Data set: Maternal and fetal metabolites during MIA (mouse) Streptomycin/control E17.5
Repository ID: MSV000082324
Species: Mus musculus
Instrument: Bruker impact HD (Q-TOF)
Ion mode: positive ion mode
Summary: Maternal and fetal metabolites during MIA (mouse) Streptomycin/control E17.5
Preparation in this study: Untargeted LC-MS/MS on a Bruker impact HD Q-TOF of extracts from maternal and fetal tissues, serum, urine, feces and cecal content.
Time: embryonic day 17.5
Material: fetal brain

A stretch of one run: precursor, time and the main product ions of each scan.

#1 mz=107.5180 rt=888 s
strong (>30%): 86.007 95.013
medium (5-30%): 84.027 87.005 88.952 90.949 97.952 98.017 99.013 99.903

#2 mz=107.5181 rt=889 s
strong (>30%): 86.008 87.005 95.014 98.016
medium (5-30%): 93.023 94.014 94.997 96.008 97.027 97.923 105.015

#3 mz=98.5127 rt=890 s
strong (>30%): 87.005 96.010
medium (5-30%): 86.008 90.948 95.012
weak (<5%): 77.999 97.010

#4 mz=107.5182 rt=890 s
strong (>30%): 86.007 87.005 93.023 95.012
medium (5-30%): 81.999 88.952 96.011 97.946 97.958 98.938 104.007

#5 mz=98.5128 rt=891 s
strong (>30%): 87.005 96.010
medium (5-30%): 77.999 86.007 90.948 97.010
weak (<5%): 95.012

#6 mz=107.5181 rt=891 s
strong (>30%): 84.016 86.005 87.005 93.022 95.012 96.009 105.016
medium (5-30%): 94.918 95.033 97.998 98.017 98.950 104.993

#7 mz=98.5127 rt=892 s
strong (>30%): 87.005 96.010
medium (5-30%): 97.012
weak (<5%): 86.007 90.948 95.013

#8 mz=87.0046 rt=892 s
strong (>30%): 84.015 87.005

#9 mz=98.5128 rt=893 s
strong (>30%): 87.004 96.010
medium (5-30%): 77.999 88.004 90.947 95.012 97.012
weak (<5%): 86.006 88.025

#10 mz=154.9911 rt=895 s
strong (>30%): 84.959 113.964 131.976 148.978
medium (5-30%): 74.931 90.950 97.973 110.979 130.991 131.824 131.949 132.979 133.956 136.934 141.956 143.974 149.964 151.952

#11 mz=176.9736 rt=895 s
strong (>30%): 158.961 176.975
medium (5-30%): 84.939 107.954 113.965 114.953 114.972 135.941 137.986 138.987 146.966 149.014 151.077 154.940 157.970 159.966 162.980 163.982

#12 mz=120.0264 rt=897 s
strong (>30%): 108.016
medium (5-30%): 93.002 104.956 109.020 113.967
weak (<5%): 78.929

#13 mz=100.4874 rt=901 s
strong (>30%): 87.005 90.948 96.010
medium (5-30%): 74.971 79.018 82.947 88.003 88.021 97.012 98.007
weak (<5%): 77.999 89.066 97.037 98.982
